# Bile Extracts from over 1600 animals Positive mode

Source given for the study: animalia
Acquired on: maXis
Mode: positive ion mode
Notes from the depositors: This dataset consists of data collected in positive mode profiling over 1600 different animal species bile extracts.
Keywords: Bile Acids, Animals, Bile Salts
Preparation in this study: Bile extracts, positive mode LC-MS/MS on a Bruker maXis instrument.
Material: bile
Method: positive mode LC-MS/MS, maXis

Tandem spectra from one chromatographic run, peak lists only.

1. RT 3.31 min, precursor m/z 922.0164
#m/z | Intensity
114.0675 | 0.05
272.1126 | 0.04
301.1216 | 0.08
622.0263 | 0.04
676.2082 | 0.05
740.2687 | 0.05
789.9727 | 0.04
875.4014 | 0.05
922.0119 | 1.00

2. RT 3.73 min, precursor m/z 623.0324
#m/z | Intensity
331.9511 | 0.18
393.9714 | 0.28
413.9747 | 0.17
415.9731 | 0.20
455.9879 | 0.23
475.9940 | 0.27
477.9906 | 0.38
540.0063 | 1.00
558.0165 | 0.36
623.0324 | 0.96

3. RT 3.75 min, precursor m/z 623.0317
#m/z | Intensity
331.9558 | 0.15
393.9722 | 0.27
413.9771 | 0.18
415.9692 | 0.20
455.9896 | 0.23
475.9935 | 0.26
477.9862 | 0.40
540.0065 | 0.97
558.0148 | 0.36
623.0314 | 1.00

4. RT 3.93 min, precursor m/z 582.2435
#m/z | Intensity
178.0107 | 0.27
338.2455 | 0.07
410.2491 | 0.06
411.2494 | 0.11
464.2647 | 0.06
548.2627 | 0.10
558.2051 | 0.09
558.2570 | 0.08
564.2422 | 0.13
582.2429 | 1.00

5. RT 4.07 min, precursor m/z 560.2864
#m/z | Intensity
138.0227 | 0.28
156.0308 | 0.20
170.0493 | 1.00
209.1328 | 0.18
227.1389 | 0.26
317.2260 | 0.22
335.2337 | 0.72
349.2210 | 0.20
353.2431 | 0.48
558.2505 | 0.60

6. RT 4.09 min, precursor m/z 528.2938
#m/z | Intensity
138.0206 | 0.19
156.0329 | 0.80
184.0771 | 0.09
201.1603 | 0.09
209.1341 | 0.14
238.0749 | 1.00
239.0800 | 0.09
335.2339 | 0.18
337.2508 | 0.34
492.2642 | 0.19

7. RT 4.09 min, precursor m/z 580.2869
#m/z | Intensity
148.0054 | 0.65
184.0724 | 0.64
192.0314 | 0.92
252.1553 | 0.34
411.2592 | 1.00
439.2383 | 0.35
455.2917 | 0.31
530.2299 | 0.30
548.2520 | 0.49
564.2361 | 0.36

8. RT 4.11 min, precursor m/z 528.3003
#m/z | Intensity
138.0195 | 0.20
156.0326 | 1.00
185.1326 | 0.15
197.1332 | 0.12
213.1664 | 0.16
227.1416 | 0.16
238.0744 | 0.50
335.2401 | 0.27
337.2490 | 0.22
492.2647 | 0.14

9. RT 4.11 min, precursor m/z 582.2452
#m/z | Intensity
145.9880 | 0.17
178.0175 | 0.17
184.0748 | 0.34
191.0086 | 0.29
395.2545 | 0.20
402.2875 | 0.23
413.2726 | 0.17
420.2810 | 0.24
566.2564 | 0.25
582.2397 | 1.00

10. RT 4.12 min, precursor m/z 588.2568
#m/z | Intensity
178.0126 | 0.17
462.2666 | 0.13
492.2806 | 0.12
566.0976 | 0.12
567.2332 | 0.12
568.2531 | 0.17
584.2557 | 0.21
585.2659 | 1.00
586.2592 | 0.64
588.2518 | 0.28

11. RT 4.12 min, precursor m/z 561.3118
#m/z | Intensity
156.0345 | 0.29
169.0268 | 0.16
199.1501 | 0.15
209.1341 | 0.26
227.1419 | 0.35
319.2417 | 0.51
337.2494 | 1.00
338.2576 | 0.20
492.2764 | 0.49
505.2725 | 0.30

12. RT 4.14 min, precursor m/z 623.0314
#m/z | Intensity
331.9540 | 0.13
393.9716 | 0.21
413.9761 | 0.11
415.9734 | 0.15
455.9886 | 0.20
475.9935 | 0.24
477.9882 | 0.38
540.0063 | 0.95
558.0179 | 0.32
623.0323 | 1.00
